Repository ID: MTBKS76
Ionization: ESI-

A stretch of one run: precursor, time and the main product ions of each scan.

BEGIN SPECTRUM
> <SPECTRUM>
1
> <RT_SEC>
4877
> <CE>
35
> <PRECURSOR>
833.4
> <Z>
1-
mass,height %
304.2,2
340.9,5
590.0,4
590.9,6
591.9,9
599.3,100
600.3,33
612.4,3
642.6,3
773.2,3
774.0,7
802.1,7
807.1,3
END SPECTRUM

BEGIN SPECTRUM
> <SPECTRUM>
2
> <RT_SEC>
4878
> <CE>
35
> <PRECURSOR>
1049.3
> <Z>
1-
mass,height %
465.3,14
506.7,10
524.9,20
525.6,2
608.4,7
668.2,86
669.3,15
710.1,100
711.1,5
727.9,10
888.3,6
1002.0,6
END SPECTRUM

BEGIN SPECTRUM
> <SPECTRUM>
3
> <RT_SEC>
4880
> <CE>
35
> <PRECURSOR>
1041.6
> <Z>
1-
mass,height %
387.1,4
586.7,4
631.3,100
848.9,2
850.2,6
857.4,95
907.2,4
END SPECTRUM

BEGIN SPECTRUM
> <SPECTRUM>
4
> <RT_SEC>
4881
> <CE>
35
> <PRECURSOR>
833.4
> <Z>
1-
mass,height %
546.9,3
589.7,13
591.9,5
599.3,100
600.4,39
641.8,4
689.9,3
753.2,3
763.7,3
END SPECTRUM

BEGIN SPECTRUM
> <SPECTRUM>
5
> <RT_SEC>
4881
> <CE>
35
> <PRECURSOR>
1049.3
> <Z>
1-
mass,height %
304.2,2
405.4,5
465.3,7
506.9,20
524.8,54
608.0,5
625.8,14
668.2,100
710.0,87
711.2,26
727.4,11
787.3,3
825.9,4
828.7,4
925.2,3
1001.1,2
1003.5,3
1028.9,7
END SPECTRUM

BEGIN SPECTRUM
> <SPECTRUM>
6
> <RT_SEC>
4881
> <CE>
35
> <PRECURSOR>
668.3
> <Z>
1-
mass,height %
202.0,46
244.1,10
262.0,71
276.0,8
304.4,10
321.7,10
387.2,10
405.3,35
406.1,17
433.9,10
443.0,8
447.1,100
448.1,28
465.1,63
478.0,8
521.3,7
554.7,12
608.7,17
610.0,8
626.1,62
626.7,12
650.2,8
END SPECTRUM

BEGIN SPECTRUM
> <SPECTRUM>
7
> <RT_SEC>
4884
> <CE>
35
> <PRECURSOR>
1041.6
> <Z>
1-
mass,height %
404.1,2
508.2,4
545.1,3
587.1,3
612.4,2
631.3,100
755.2,2
857.3,77
END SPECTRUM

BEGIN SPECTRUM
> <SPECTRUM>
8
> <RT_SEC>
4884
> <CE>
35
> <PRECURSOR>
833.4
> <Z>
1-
mass,height %
341.2,3
530.9,4
589.9,13
591.8,2
599.3,100
600.3,26
641.8,4
764.8,2
766.2,7
773.8,7
END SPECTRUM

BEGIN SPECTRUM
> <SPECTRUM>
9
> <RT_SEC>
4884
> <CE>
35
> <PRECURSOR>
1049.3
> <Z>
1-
mass,height %
322.0,8
402.7,3
422.8,6
465.2,2
507.2,9
524.9,16
525.9,4
599.6,3
608.2,15
626.9,2
630.8,2
668.2,63
710.0,100
710.8,5
727.9,7
829.7,2
983.7,2
1014.8,2
END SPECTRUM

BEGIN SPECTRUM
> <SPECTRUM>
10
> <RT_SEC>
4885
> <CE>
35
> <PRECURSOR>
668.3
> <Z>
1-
mass,height %
199.8,6
202.3,14
213.9,8
243.9,13
262.0,43
263.0,16
303.9,11
405.2,72
429.0,4
437.5,5
447.1,100
448.0,7
465.1,18
466.1,8
506.5,8
547.4,7
598.0,9
610.8,13
626.3,13
627.1,12
650.4,7
END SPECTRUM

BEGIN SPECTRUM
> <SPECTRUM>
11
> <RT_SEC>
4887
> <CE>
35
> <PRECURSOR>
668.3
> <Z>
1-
mass,height %
202.2,9
243.9,8
262.2,100
263.1,7
304.0,14
321.7,12
403.9,10
405.1,30
433.7,4
447.1,65
447.9,11
465.2,30
466.0,5
479.0,8
503.9,9
537.2,4
608.2,13
608.9,7
611.0,17
626.3,14
627.1,10
650.6,6
END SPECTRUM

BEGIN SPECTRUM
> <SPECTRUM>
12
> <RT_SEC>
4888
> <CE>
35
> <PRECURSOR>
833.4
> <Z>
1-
mass,height %
341.0,5
589.7,20
591.0,4
592.2,11
597.1,18
599.3,100
600.3,48
600.9,2
765.0,4
774.0,4
814.7,7
END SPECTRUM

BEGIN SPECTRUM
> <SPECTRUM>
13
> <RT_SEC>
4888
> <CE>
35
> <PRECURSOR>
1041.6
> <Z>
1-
mass,height %
369.8,2
404.1,9
631.1,100
669.3,7
822.0,5
857.2,92
858.0,7
963.1,6
1021.4,7
END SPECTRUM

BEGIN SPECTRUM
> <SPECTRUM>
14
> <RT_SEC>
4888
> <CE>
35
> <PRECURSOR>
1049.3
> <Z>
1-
mass,height %
321.9,3
422.7,4
465.0,8
506.8,8
507.4,6
508.0,2
525.0,18
668.0,71
669.1,12
672.4,6
710.0,100
711.1,6
727.6,2
728.3,5
729.2,5
804.4,4
828.3,4
829.2,10
897.9,4
943.1,2
970.1,4
1003.7,3
END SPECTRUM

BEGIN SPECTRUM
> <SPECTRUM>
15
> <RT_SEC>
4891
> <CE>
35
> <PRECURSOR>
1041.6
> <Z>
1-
mass,height %
404.2,4
544.8,4
587.4,5
631.1,78
857.1,100
857.8,2
927.6,4
976.5,9
993.3,9
995.3,5
997.5,6
END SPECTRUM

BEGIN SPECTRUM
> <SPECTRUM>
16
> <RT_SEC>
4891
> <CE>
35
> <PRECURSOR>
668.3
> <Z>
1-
mass,height %
203.0,4
243.9,17
249.9,9
262.1,100
321.6,7
399.1,6
405.0,13
422.0,5
447.1,42
448.1,26
464.1,6
465.2,33
466.0,3
501.0,3
532.4,14
602.3,5
602.9,7
607.9,4
610.5,11
612.1,4
621.8,8
650.0,12
END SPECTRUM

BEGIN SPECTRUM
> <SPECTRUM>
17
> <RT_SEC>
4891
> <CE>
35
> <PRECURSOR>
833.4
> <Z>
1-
mass,height %
346.9,3
589.4,3
590.0,8
591.5,9
599.4,100
600.4,21
764.7,2
END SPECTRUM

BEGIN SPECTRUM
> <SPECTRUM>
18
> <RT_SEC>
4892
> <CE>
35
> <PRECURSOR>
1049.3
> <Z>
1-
mass,height %
321.9,11
405.2,5
422.4,11
465.3,3
466.1,8
488.1,5
507.0,10
524.7,12
525.8,9
631.5,5
668.1,85
669.2,28
709.4,8
710.0,100
711.0,5
724.6,2
728.0,19
888.1,2
894.0,3
933.2,5
1030.9,3
END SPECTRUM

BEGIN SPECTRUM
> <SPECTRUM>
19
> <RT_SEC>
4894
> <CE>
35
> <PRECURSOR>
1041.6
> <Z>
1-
mass,height %
373.3,3
387.3,3
556.2,3
599.2,4
611.2,3
631.2,100
797.9,2
857.4,95
858.2,3
994.2,3
996.1,2
END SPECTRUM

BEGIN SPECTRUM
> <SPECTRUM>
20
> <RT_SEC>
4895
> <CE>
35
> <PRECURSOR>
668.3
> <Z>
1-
mass,height %
201.9,10
244.1,32
262.0,71
307.1,4
365.2,7
405.1,30
414.5,14
447.1,100
465.2,51
466.1,7
579.6,7
599.7,11
610.7,6
625.9,36
627.2,10
END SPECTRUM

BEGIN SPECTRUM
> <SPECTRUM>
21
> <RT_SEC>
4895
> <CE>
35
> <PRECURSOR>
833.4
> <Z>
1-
mass,height %
303.5,4
450.3,2
463.0,3
588.7,3
589.8,12
591.2,2
592.1,5
599.3,100
600.2,32
630.5,4
718.8,3
786.6,2
END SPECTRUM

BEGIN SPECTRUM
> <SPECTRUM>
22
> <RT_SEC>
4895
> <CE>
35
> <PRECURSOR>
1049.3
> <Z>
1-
mass,height %
323.0,5
465.3,4
507.0,3
524.8,31
608.2,4
625.7,8
668.2,99
669.2,17
709.9,100
711.4,5
727.7,2
728.4,5
939.3,5
963.0,3
968.7,4
970.5,3
1001.0,3
END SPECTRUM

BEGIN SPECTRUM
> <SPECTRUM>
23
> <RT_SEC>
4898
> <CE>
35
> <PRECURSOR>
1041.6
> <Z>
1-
mass,height %
404.2,2
452.3,4
587.3,10
629.1,3
631.1,100
655.8,5
856.1,3
857.2,68
END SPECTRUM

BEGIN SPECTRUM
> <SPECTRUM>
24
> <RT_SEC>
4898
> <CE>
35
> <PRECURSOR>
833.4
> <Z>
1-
mass,height %
330.9,2
587.9,2
589.0,6
589.9,30
592.4,8
599.3,100
600.4,34
649.4,4
736.5,5
764.4,9
814.7,3
END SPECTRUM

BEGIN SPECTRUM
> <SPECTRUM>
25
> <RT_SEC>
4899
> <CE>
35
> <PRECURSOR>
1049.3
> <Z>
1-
mass,height %
321.6,5
465.2,14
506.9,14
508.1,3
524.7,34
525.7,2
625.9,3
668.1,61
669.0,14
710.0,100
711.2,5
727.9,26
843.1,5
959.2,2
1029.3,4
END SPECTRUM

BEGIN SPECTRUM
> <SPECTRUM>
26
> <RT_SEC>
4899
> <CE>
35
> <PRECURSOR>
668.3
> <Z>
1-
mass,height %
202.2,25
243.9,21
262.2,100
263.1,9
275.2,11
303.7,25
329.0,18
344.8,8
358.0,7
399.3,11
404.0,9
405.1,32
422.8,6
444.1,7
447.0,73
465.0,30
477.8,10
511.9,11
541.9,8
608.8,11
610.7,9
626.4,31
END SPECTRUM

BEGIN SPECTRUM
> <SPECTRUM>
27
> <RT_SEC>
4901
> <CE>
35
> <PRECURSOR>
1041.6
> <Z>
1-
mass,height %
545.0,8
587.3,9
631.3,86
636.2,4
670.3,3
821.6,2
857.2,100
919.1,2
END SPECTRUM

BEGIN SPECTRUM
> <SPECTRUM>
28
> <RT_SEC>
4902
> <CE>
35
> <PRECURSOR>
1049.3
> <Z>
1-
mass,height %
465.2,5
507.2,17
524.7,15
526.0,6
626.0,8
668.1,83
709.9,100
710.8,6
727.7,15
740.2,4
828.3,5
887.0,7
925.5,3
969.2,6
1012.6,3
1018.1,2
END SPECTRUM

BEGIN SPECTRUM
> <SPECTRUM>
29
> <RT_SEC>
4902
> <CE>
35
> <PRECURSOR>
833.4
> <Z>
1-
mass,height %
341.0,6
461.0,3
589.9,23
591.9,3
592.6,4
599.3,100
600.4,21
609.9,2
678.0,6
730.1,4
804.6,4
813.6,2
817.6,4
END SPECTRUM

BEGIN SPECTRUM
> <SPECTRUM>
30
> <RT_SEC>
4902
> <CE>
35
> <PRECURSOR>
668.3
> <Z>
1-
mass,height %
243.9,11
262.0,78
263.2,9
274.9,14
276.1,8
304.5,20
322.1,13
344.8,9
356.9,10
404.5,15
405.2,16
428.8,10
444.9,11
447.1,100
448.0,9
465.3,19
565.0,10
608.5,22
610.0,12
626.2,48
627.2,27
650.8,9
END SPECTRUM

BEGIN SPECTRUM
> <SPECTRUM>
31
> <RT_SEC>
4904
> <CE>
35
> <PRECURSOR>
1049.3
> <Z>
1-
mass,height %
465.1,18
466.1,5
507.1,13
524.7,35
542.1,8
608.1,6
608.8,4
625.4,13
639.9,7
668.1,100
710.0,60
711.0,4
727.8,6
806.4,7
829.0,10
980.5,5
1001.0,4
END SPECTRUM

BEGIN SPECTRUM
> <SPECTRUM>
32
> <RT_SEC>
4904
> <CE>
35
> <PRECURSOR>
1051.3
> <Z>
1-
mass,height %
322.1,3
448.3,2
465.0,7
507.1,22
507.9,7
524.8,27
525.7,4
527.2,3
627.1,3
668.2,66
669.1,13
670.2,3
710.0,100
710.9,23
711.5,6
712.4,6
727.9,12
828.0,3
END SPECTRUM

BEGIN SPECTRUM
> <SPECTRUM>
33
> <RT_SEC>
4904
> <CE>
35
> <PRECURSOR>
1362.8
mass,height %
1213.1,100
END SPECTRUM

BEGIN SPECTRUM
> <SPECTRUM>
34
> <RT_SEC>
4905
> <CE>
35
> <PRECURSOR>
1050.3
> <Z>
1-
mass,height %
447.3,7
465.2,17
506.7,4
524.5,5
525.1,15
526.1,5
625.2,9
667.6,16
668.3,70
669.2,9
670.6,3
708.1,4
709.9,100
710.5,8
711.2,22
727.5,9
729.2,2
824.3,3
828.6,2
965.5,5
1002.0,2
END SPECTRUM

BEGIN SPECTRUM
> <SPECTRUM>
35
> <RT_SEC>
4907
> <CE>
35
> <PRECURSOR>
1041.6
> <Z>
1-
mass,height %
545.6,4
631.2,89
726.9,3
730.9,2
796.6,4
814.5,5
857.1,100
909.9,5
1022.9,2
END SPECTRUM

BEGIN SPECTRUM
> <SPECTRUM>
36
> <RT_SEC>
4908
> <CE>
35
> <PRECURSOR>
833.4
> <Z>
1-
mass,height %
340.9,4
460.6,4
573.3,3
589.9,7
592.1,5
599.3,100
600.2,14
814.3,5
END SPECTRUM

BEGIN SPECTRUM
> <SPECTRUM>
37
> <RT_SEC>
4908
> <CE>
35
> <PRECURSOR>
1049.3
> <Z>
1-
mass,height %
322.8,5
422.6,6
465.2,23
506.7,7
524.9,52
601.3,13
606.2,12
608.4,5
668.0,100
669.2,26
709.7,64
710.3,82
711.3,5
727.5,19
728.3,13
830.2,8
897.9,11
911.7,9
END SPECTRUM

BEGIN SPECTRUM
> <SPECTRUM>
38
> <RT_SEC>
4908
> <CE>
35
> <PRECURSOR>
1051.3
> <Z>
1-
mass,height %
322.2,3
465.1,8
466.4,4
506.9,20
524.7,29
526.1,4
607.8,3
608.9,6
625.9,12
626.8,4
654.4,2
668.0,85
669.2,18
670.2,2
709.3,16
709.9,100
711.1,27
712.5,5
727.9,49
828.7,3
971.3,2
983.3,2
END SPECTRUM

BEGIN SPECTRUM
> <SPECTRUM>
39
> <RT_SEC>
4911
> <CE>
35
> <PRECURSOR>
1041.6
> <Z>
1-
mass,height %
369.9,4
545.1,4
587.1,7
631.3,100
632.3,4
836.0,3
857.3,65
951.4,13
993.9,4
1005.2,4
END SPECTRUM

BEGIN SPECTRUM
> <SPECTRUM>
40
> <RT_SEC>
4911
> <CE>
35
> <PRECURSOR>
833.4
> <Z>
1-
mass,height %
449.0,7
589.7,5
592.0,21
599.4,100
600.3,33
641.6,7
733.7,4
END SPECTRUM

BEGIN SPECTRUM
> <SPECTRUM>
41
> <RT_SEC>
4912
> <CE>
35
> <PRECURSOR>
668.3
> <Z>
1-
mass,height %
202.1,21
243.9,32
245.0,15
262.0,86
263.1,9
304.1,43
321.9,16
401.9,7
405.4,31
447.2,86
448.1,27
465.1,100
578.1,7
608.7,35
609.7,9
626.0,47
END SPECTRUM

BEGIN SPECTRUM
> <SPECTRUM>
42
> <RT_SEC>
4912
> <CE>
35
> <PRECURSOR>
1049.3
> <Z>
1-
mass,height %
321.7,6
507.0,19
524.8,14
608.1,15
608.7,11
625.9,17
632.9,9
668.1,100
669.1,3
709.4,3
710.1,73
711.0,6
727.9,17
729.0,4
738.9,2
926.1,2
969.0,5
END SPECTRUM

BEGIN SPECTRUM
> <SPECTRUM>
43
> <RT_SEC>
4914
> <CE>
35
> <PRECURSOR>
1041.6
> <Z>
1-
mass,height %
501.5,4
631.2,81
669.6,4
822.7,3
857.2,100
END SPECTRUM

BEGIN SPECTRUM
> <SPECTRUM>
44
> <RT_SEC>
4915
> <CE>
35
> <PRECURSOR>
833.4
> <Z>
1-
mass,height %
340.8,6
589.5,8
590.1,19
592.1,11
599.4,100
600.4,34
720.4,4
819.6,3
END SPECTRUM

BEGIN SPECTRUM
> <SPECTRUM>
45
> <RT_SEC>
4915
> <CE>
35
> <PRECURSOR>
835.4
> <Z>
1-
mass,height %
589.8,2
591.8,7
599.2,100
600.3,50
601.5,8
602.2,4
613.2,4
692.5,3
765.4,4
776.4,2
777.1,5
817.9,4
833.4,3
END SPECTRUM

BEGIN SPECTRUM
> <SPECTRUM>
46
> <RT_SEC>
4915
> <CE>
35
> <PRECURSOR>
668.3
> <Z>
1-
mass,height %
262.1,75
303.9,29
321.9,32
366.1,20
402.9,21
404.2,24
405.0,61
412.0,17
447.2,100
448.3,12
465.1,86
517.3,11
533.1,8
600.7,26
608.7,81
609.3,25
610.9,30
622.9,13
625.9,27
627.1,30
END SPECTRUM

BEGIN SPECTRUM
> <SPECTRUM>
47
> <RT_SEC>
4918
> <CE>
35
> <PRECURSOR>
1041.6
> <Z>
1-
mass,height %
452.2,5
460.8,3
545.6,13
587.4,5
631.2,100
669.3,3
857.3,68
929.8,3
END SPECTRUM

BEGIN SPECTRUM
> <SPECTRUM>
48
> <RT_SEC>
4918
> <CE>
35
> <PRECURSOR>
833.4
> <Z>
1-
mass,height %
341.1,8
460.6,5
541.0,3
589.1,3
590.1,7
599.3,100
600.5,26
667.2,7
752.9,4
766.6,3
774.1,3
774.8,5
END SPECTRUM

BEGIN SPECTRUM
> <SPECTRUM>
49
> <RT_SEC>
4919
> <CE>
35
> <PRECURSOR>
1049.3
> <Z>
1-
mass,height %
321.8,6
422.5,8
465.4,5
507.0,33
507.6,8
524.3,5
525.0,5
608.4,9
625.8,24
668.0,100
669.1,26
705.8,9
710.0,86
711.1,26
727.9,34
804.4,6
811.0,6
813.5,7
828.7,31
875.6,5
890.7,7
970.3,5
END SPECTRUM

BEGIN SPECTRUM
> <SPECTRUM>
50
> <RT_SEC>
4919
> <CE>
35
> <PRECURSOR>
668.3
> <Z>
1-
mass,height %
202.0,12
262.1,40
276.0,5
305.9,5
306.9,7
319.3,5
327.1,13
345.3,9
356.8,5
403.8,6
405.2,18
423.1,5
425.5,4
447.0,100
465.4,9
466.6,15
531.1,9
608.7,25
610.8,11
626.1,15
627.0,11
649.7,7
END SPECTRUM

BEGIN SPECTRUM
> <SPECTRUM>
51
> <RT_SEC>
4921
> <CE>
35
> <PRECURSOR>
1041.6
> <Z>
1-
mass,height %
540.7,2
631.2,100
670.2,3
709.2,7
744.5,3
798.8,4
799.8,3
857.2,96
899.8,4
961.5,3
END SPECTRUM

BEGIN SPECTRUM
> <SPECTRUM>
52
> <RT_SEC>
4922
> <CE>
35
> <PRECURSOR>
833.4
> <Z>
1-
mass,height %
460.7,4
589.9,9
591.9,5
599.3,100
600.4,25
610.0,2
718.9,2
776.2,5
END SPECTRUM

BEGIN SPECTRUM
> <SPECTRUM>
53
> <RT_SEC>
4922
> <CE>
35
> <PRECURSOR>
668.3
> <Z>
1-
mass,height %
202.0,14
244.2,13
245.3,5
262.2,100
272.1,10
304.2,6
358.3,9
400.1,6
405.1,56
445.1,5
447.0,86
448.2,5
465.0,25
533.0,4
608.2,16
609.7,6
612.0,5
626.2,6
649.1,7
END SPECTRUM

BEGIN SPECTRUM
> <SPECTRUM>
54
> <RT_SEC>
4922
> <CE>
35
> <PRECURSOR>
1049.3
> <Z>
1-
mass,height %
465.3,19
507.1,15
508.2,13
524.6,43
525.3,3
625.8,3
626.9,5
668.0,62
669.1,27
710.1,100
711.1,6
727.8,7
828.2,12
843.2,5
924.9,4
944.9,2
END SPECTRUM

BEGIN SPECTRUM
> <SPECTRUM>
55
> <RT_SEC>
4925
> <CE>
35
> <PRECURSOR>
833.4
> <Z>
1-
mass,height %
453.7,3
589.7,10
591.9,9
599.3,100
600.3,33
613.6,4
692.4,2
764.5,3
775.3,6
788.6,3
816.7,3
END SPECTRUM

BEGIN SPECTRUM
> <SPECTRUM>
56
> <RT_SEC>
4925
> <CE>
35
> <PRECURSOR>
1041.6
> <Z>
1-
mass,height %
452.5,4
545.1,6
558.5,3
631.2,100
632.4,6
730.1,2
848.9,5
857.2,85
858.0,2
END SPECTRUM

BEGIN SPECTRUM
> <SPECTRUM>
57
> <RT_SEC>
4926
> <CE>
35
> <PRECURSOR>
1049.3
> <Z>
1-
mass,height %
303.8,3
465.2,10
506.8,14
524.9,16
668.0,100
669.1,6
709.9,54
710.5,10
727.9,24
806.1,6
891.5,9
970.7,4
979.2,4
1001.6,13
1004.6,4
END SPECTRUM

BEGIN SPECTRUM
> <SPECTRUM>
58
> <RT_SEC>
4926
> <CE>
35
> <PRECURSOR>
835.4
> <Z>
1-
mass,height %
455.0,4
590.0,3
590.9,14
592.7,3
599.4,100
600.3,36
601.1,9
601.7,3
602.5,2
612.9,4
END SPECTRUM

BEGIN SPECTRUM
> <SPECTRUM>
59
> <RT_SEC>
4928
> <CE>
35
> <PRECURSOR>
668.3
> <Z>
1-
mass,height %
399.0,44
405.1,61
447.1,100
448.1,71
477.0,14
619.9,46
624.0,53
626.7,20
637.0,39
641.8,28
649.6,44
END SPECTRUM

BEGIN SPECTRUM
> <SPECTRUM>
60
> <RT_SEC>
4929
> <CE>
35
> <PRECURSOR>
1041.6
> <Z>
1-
mass,height %
631.1,100
720.0,10
857.5,60
END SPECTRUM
